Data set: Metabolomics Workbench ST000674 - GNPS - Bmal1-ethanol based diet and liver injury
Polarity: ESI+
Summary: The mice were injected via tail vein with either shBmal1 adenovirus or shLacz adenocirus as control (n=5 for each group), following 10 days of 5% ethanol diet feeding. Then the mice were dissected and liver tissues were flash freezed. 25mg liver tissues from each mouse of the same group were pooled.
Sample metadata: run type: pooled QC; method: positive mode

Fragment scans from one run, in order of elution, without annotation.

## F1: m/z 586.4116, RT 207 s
   mass/charge         height
=============================
      109.1054              2
      119.0876             26
      135.0775             15
      273.2608             22
      281.1248              9
      281.1442              2
      289.2481              6
      435.3082             17
      523.4673             11
      526.3502              3
      568.4391             22
      569.3861             71
      586.4142            100

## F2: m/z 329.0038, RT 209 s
   mass/charge         height
=============================
       80.9738              4
       98.9842            100
      162.9248             33
      176.9837             17
      251.0044             31
      252.9961             75

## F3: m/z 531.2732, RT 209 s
   mass/charge         height
=============================
      111.0461              3
      119.0856             43
      129.0599              1
      133.0654             15
      157.1059              1
      181.0979              2
      235.1482              1
      243.1030              6
      263.1292              5
      288.8573              1
      307.1151              2
      363.1454              1
      377.0950              1
      397.2055              3
      405.1689              4
      411.1914              2
      471.2670              1
      531.2776            100

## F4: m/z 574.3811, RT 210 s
   mass/charge         height
=============================
      104.1101              3
      135.1167              2
      184.1496              2
      209.1584              2
      277.2202              6
      279.2335             11
      285.2166              3
      295.2237              5
      296.2252              6
      301.2086              2
      302.2172              2
      369.3281              3
      373.3050              5
      460.3662              6
      473.3758              2
      487.3938              3
      515.3104             36
      521.4298              4
      539.4427              7
      556.4432              4
      557.4565             63
      574.3837            100

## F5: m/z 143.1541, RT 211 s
   mass/charge         height
=============================
       59.0645             20
       60.0434              1
       60.0506              1
       82.9962              2
       83.0507              6
       84.0824              8
      101.1096             22
      102.0927              7
      143.1562            100

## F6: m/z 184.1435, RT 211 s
   mass/charge         height
=============================
       84.0818             51
       85.0273             15
      101.1086              4
      142.9384             15
      184.1461            100

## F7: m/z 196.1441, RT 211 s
   mass/charge         height
=============================
       69.9655              4
      112.0583             13
      113.9502            100
      131.9623             36
      154.0954             65
      154.9767             74

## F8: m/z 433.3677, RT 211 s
   mass/charge         height
=============================
       84.0779              1
       91.0568              3
      119.0863             18
      120.0899              6
      135.0830              4
      415.3659             16
      416.2135             33
      416.2653              5
      433.3684            100

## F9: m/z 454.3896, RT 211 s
   mass/charge         height
=============================
      135.1195              2
      147.1146              2
      163.1506              2
      221.2239              8
      261.2217              3
      279.2354              6
      401.3488             10
      413.2686            100
      419.3503             22
      437.3558             17
      437.3705             12
      454.3878             17

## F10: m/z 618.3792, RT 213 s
   mass/charge         height
=============================
       88.1110             14
       88.1154              7
      559.1762             27
      573.3224              6
      600.1759              2
      618.3741            100

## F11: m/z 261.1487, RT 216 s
   mass/charge         height
=============================
       98.9745            100
       99.9784             14
       99.9887             14
      139.9993             33
      140.9992             56
      141.0095             17
      141.0388             72
      158.9890              6
      159.0322             18
      160.0390             30
      201.0883             20

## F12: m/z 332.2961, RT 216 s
   mass/charge         height
=============================
       77.0370              1
       88.1102              2
       91.0553              2
       92.0605              4
       98.9852              2
      100.0365             13
      142.0837             13
      149.0256              1
      149.0577             10
      150.0258              3
      157.1241              4
      206.0948              2
      271.9417              5
      315.1318              6
      315.2509              4
      332.2939            100

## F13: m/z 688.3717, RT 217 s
   mass/charge         height
=============================
      105.0695              7
      119.0492              4
      129.0539              3
      203.0901              2
      245.1019              6
      249.1125              3
      269.1147              4
      285.1685             22
      337.1192              4
      391.1974              6
      403.2104              7
      405.1623              3
      411.2073             11
      413.2137              4
      431.2267             37
      503.3078              2
      511.2434             14
      549.2685             20
      551.2847             45
      625.4337              2
      671.3387             75
      688.3632            100

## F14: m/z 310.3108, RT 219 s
   mass/charge         height
=============================
       55.0644              7
       59.0561              5
       83.0837              5
       85.0429              4
       97.0660             11
      100.0788              4
      101.0618              5
      149.0275             11
      156.1160              4
      173.0905              4
      219.0961              7
      237.1136             22
      250.1826             16
      251.1312              5
      265.1820             15
      268.1311              8
      275.1832              7
      275.2335              5
      293.1093              5
      293.1728            100
      293.2055             13
      310.3084             85

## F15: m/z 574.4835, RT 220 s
   mass/charge         height
=============================
       88.1126              2
      147.1133              2
      159.1165              2
      161.1361              2
      184.1438              2
      223.1728              2
      277.2141             18
      279.2332             16
      296.2262              6
      301.2118              6
      302.2129              8
      359.3121              2
      373.3138              7
      427.3139              4
      465.4222              5
      473.3598              3
      487.3872              5
      515.3203              3
      521.4305             11
      539.4457             12
      557.4532            100

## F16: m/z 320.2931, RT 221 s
   mass/charge         height
=============================
       88.1179              1
       98.9769              4
      102.1302              1
      113.0616              1
      133.1005              1
      158.9976              4
      200.0612              9
      260.9632              5
      285.1375              2
      285.1632              1
      302.2520              6
      303.1375              8
      320.2914            100

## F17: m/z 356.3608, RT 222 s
   mass/charge         height
=============================
       57.0745             11
       59.0626            100
       69.0719              7
       83.0830              3
       88.1156             32
      233.1543              9
      298.3077              8
      339.1627             11
      339.1861             22
      339.2901             11
      339.3265             41
      356.3594             67

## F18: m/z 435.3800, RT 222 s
   mass/charge         height
=============================
      352.1991              8
      399.3688              7
      435.3765            100

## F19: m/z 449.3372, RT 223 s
   mass/charge         height
=============================
       59.0630             52
      449.3360            100

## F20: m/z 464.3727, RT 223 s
   mass/charge         height
=============================
       74.0988             23
       88.1119              3
      165.0935              3
      181.0206              4
      181.0296              9
      267.2571             11
      341.0134              7
      382.2891              5
      423.3229             44
      447.2852            100
      464.3753             41

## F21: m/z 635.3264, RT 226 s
   mass/charge         height
=============================
       59.0652              2
      163.1091              3
      215.1390              2
      219.1761              6
      223.0510              2
      271.2042              5
      279.1225              4
      335.1722              2
      361.0938              3
      411.0948              2
      467.1393             10
      499.1464              2
      500.1558              3
      523.2012             16
      557.1504              2
      573.1898              6
      575.1741              5
      579.2657             23
      579.3011              4
      617.3174              2
      618.1682              3
      635.3285            100

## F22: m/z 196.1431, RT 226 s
   mass/charge         height
=============================
       69.9614             25
       71.9414             10
      112.0513             17
      113.9498             54
      154.9775            100
      196.1408             39

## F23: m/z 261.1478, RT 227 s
   mass/charge         height
=============================
       98.9751             91
       99.9804             56
      140.0092            100
      141.0523             67
      158.9940             51
      159.0326             96
      160.0020             31
      160.0372             46
      201.0229             34
      220.0874             12

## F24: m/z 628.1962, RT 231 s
   mass/charge         height
=============================
       73.0485              2
      207.0321              7
      223.0629             23
      241.0730              3
      266.9989             20
      281.0511             19
      297.0823              7
      341.0183             18
      355.0695             94
      371.1010            100
      429.0879             15
      445.1200             25
      593.1556              7
      611.1695              5
      628.1954             60

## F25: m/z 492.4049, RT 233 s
   mass/charge         height
=============================
       60.0827              4
      101.1093              4
      102.1291            100
      251.0446              9
      307.1094             17
      363.1748             37
      369.0237              3
      411.1049              2
      419.2294             19
      433.2625              8
      475.1978              5
      475.2964             49
      492.3999             58

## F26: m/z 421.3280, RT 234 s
   mass/charge         height
=============================
      240.9863              4
      256.9982              8
      313.9957              4
      314.0201              4
      326.0464             23
      403.1547              7
      404.1344              5
      404.2621              9
      421.3329            100

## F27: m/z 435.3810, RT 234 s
   mass/charge         height
=============================
      117.0103             21
      165.0346             13
      183.0389             93
      417.3495            100
      418.1500             20
      418.1694             60
      418.3290             20

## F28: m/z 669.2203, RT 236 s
   mass/charge         height
=============================
       59.0621             33
      219.1725             49
      596.3779             14
      597.4521              3
      633.1807              4
      669.2225            100

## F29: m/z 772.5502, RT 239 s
   mass/charge         height
=============================
      184.0727             23
      414.2670              2
      754.5334            100
      772.5494             72

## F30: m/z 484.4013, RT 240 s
   mass/charge         height
=============================
       59.0630              1
      145.1021              2
      364.2641              1
      407.3484              1
      424.2889              3
      443.3640              2
      449.4294              3
      484.4012            100

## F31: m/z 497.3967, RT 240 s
   mass/charge         height
=============================
       59.0624             15
       59.0704              7
      104.1075              5
      124.9978              1
      184.0752             21
      185.0755             14
      323.1350              4
      413.2615             45
      415.2644              6
      415.2776             26
      415.2915              3
      453.2586              4
      453.2740              6
      480.3758             18
      497.3909            100

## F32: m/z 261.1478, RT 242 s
   mass/charge         height
=============================
       98.9758            100
       99.9809             21
      140.9978              6
      141.0452             19
      159.0354             53
      160.0430             20
      200.9359             15

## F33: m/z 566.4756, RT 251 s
   mass/charge         height
=============================
       88.1138             18
      147.1163              3
      161.1320              3
      369.3537            100
      479.3717              4
      531.4395              3
      548.3794              5
      549.3666              2

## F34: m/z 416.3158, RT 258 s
   mass/charge         height
=============================
       88.1135             52
       89.1150              3
      101.0596              4
      135.0827             35
      147.1162             23
      175.0140              2
      191.1456             26
      193.1245             10
      199.0720             13
      247.2029             22
      287.1589             30
      343.2216             45
      343.2393             26
      375.2870             14
      399.2492             21
      399.2743              7
      416.3175            100

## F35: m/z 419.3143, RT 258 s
   mass/charge         height
=============================
       57.0684              8
       71.0871              4
       85.1071              5
      127.1500              9
      149.0200             20
      149.0297              7
      192.9382              4
      275.1602             12
      419.3184            100

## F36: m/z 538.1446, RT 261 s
   mass/charge         height
=============================
      191.0018              4
      207.0329             45
      223.0631             95
      225.0414              5
      265.0233              2
      281.0519            100
      297.0816             14
      299.0607             13
      341.0078              2
      397.3725              2
      431.0742              2
      475.9448              2
      503.1078              6
      521.1167             35
      521.3903              3
      538.1453             36

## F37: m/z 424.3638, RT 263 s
   mass/charge         height
=============================
       71.0884              6
       89.0649              3
      133.0851             28
      177.1165              5
      239.1500             61
      325.3257             11
      407.3268             19
      407.3484             18
      424.3603            100

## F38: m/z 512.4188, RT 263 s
   mass/charge         height
=============================
       88.1091              2
       89.0599              8
      133.0890             10
      177.1084              6
      283.1677              4
      327.0764             16
      327.2021             49
      379.3728              1
      381.3285              5
      383.1401             12
      389.3358              5
      389.3494              1
      391.3558              1
      421.3777             10
      439.2049             28
      477.3603              2
      495.2709             34
      495.3777              5
      495.4020             13
      512.4141            100

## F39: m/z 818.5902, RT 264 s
   mass/charge         height
=============================
      184.0742             12
      503.2130              1
      635.4631              9
      758.3812              1
      759.4518             12
      800.5768             21
      818.5854            100

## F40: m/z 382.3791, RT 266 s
   mass/charge         height
=============================
       57.0781              7
       59.0633             58
       59.0847              3
       88.1160             20
       95.0876              4
      194.1160             14
      281.1501              4
      324.3230             27
      340.1766             15
      347.2468              4
      347.2639              2
      347.3086              6
      365.2251              9
      365.2662             11
      365.2970             18
      365.3145              4
      365.3419             38
      382.3821            100

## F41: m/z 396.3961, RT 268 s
   mass/charge         height
=============================
       59.0630            100
      162.0888              5
      396.3979             62

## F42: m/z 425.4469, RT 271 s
   mass/charge         height
=============================
       88.0778              6
       88.1137            100
      239.1453              3
      240.1541              3
      408.3491              4
      425.4512             17

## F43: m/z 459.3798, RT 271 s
   mass/charge         height
=============================
      207.0951             10
      207.1066              4
      221.1208              1
      305.2448             19
      385.1960              5
      459.3829            100

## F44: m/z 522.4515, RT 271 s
   mass/charge         height
=============================
       86.1003             19
       88.1162             33
      104.1094              3
      132.1121             19
      132.1382             99
      184.0748             38
      184.0826              8
      435.3337              6
      445.3503             19
      445.3741              6
      487.3744            100
      487.3896             65
      504.3858             13

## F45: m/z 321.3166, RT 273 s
   mass/charge         height
=============================
       55.0623              3
       89.0610              5
       97.0994              4
      123.1163              2
      200.9658              5
      238.1451              3
      279.2026             10
      321.3144            100

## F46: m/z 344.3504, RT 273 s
   mass/charge         height
=============================
       88.1132              2
       98.9852              6
      152.0606              2
      153.0679              2
      174.9925              6
      215.0286              5
      228.0952              3
      233.0357              2
      251.0017              9
      251.0432              3
      327.0082             20
      327.0774             72
      327.1272              1
      327.1985              5
      344.3510            100

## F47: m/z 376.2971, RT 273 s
   mass/charge         height
=============================
       98.9797              2
      109.1099              4
      256.9610             13
      341.2035             14
      341.2270             18
      341.2986             11
      359.2982             22
      376.3002            100

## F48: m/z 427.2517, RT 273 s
   mass/charge         height
=============================
      164.9877             38
      179.0024             49
      247.0561              7
      247.0724              6
      329.1342             11
      409.3704              3
      427.2476            100

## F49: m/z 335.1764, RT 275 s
   mass/charge         height
=============================
       57.0805              1
       91.0569              4
      149.0177              5
      213.1546              7
      215.1499             14
      223.0530             18
      243.1819             13
      256.9646              2
      271.2039             37
      279.1097             25
      283.1327             10
      317.2825              4
      335.1798            100

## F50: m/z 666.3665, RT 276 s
   mass/charge         height
=============================
      335.1796              3
      433.1561              3
      453.1264              3
      509.1852             14
      565.2507              7
      621.3123            100
      666.3699             94

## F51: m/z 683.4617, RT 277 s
   mass/charge         height
=============================
       59.0650              4
      223.0505              3
      271.2048              3
      273.2155              3
      335.1815              2
      336.1837              4
      454.1262              3
      455.1280              5
      509.1878              4
      510.1891             14
      511.1908             27
      565.2630              2
      566.2561              3
      567.2570             14
      621.3096              7
      622.3133             19
      623.3165            100
      683.4601             45

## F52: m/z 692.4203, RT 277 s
   mass/charge         height
=============================
       88.1114             19
      185.0800             10
      605.3070              9
      662.2967             15
      692.4100            100

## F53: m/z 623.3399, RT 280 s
   mass/charge         height
=============================
      223.0521             11
      224.0554             13
      225.0585              5
      271.2065              6
      272.2093              9
      273.2121              7
      279.1152             10
      280.1191             13
      281.1196              8
      335.1786              8
      336.1821             13
      337.1850             10
      398.0642              4
      435.1631              4
      453.1211              6
      454.1278             19
      455.1303             25
      509.1887              8
      510.1903             39
      511.1922            100
      566.2479             20
      567.2559             74

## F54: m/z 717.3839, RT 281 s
   mass/charge         height
=============================
       97.0763             49
      184.0748             18
      616.1698              8
      699.5630             40
      717.3754            100

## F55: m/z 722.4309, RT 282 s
   mass/charge         height
=============================
      102.1292             14
      433.1537              2
      509.1841              9
      565.2454              7
      621.3107            100
      722.4252             64

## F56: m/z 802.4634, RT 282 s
   mass/charge         height
=============================
      182.1659             15
      184.0735             16
      185.0777              4
      644.2998              6
      783.5763              5
      784.5772            100

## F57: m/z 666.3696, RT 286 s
   mass/charge         height
=============================
      335.1773              2
      433.1547              2
      453.1232              3
      509.1855             12
      565.2485              9
      621.3110            100
      666.3683             92

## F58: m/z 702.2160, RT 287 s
   mass/charge         height
=============================
      207.0322              4
      223.0631              9
      266.9991              8
      281.0527             16
      297.0844              7
      315.0918              3
      341.0193             21
      355.0699             48
      371.1013             45
      429.0887             28
      445.1192             32
      642.2835              2
      643.2935             32
      644.2960            100
      651.1497              2
      667.1752             11
      685.2306              2
      702.2130             82

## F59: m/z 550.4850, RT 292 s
   mass/charge         height
=============================
       88.0762              1
       88.1137             43
      132.1387              5
      165.0930              3
      318.1122              3
      377.3963              1
      378.3682              2
      396.4234              1
      429.3673              3
      445.3550              1
      490.2226              1
      490.2625              3
      497.4325              2
      507.3846              4
      514.4701              1
      515.4283              2
      515.4526              2
      532.4086              4
      532.4646              1
      533.3914              1
      550.4850            100

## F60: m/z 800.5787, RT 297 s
   mass/charge         height
=============================
      184.0732             22
      185.0759              2
      782.5661            100
      800.5765             76
